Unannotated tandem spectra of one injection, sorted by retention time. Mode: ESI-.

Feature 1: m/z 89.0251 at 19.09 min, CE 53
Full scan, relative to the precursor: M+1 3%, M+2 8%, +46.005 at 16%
56.2341	22
84.3431	28
89.0251	999

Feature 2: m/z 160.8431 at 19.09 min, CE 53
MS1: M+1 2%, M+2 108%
52.0157	39
56.0067	39
57.8852	39
112.2109	45
160.8434	999

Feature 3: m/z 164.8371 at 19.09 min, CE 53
51.9469	181
58.7354	255
76.6089	227
83.1761	179
96.9608	232
120.6384	198
164.8374	999

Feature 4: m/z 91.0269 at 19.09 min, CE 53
51.5147	999
56.7784	809
71.6865	960

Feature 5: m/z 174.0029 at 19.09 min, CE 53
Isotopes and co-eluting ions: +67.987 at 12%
61.9855	126
61.9884	999
91.9913	106
128.0367	77

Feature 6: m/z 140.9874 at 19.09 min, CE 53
56.0434	737
85.0198	773
91.9935	999
97.0065	773

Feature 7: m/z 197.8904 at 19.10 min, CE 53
54.9377	60
61.9883	999
69.9742	69
109.1209	74

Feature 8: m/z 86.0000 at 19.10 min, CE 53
50.4582	321
52.6724	345
54.2999	375
61.3545	505
63.1448	425
67.1140	499
81.8726	395
86.0003	999

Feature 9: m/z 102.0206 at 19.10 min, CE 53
58.5970	986
63.1800	999
67.0425	914
69.9788	796
74.7793	980

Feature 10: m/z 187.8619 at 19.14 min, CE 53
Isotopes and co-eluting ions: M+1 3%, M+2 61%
61.9883	999
91.9894	10
125.8749	11
141.8695	651
159.8801	426
187.8618	68

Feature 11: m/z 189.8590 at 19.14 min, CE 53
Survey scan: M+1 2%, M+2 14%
61.9883	999
68.9112	13
91.0365	11
91.9895	25
91.9947	12
102.9875	13
143.8665	593
159.8786	18
161.8771	411
189.8590	71

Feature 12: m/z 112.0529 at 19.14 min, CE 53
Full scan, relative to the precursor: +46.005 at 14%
61.0483	118
88.8877	138
91.9924	138
112.0531	999

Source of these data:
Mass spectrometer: Thermo Q Exactive Orbitrap
Run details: run type: blank
Study: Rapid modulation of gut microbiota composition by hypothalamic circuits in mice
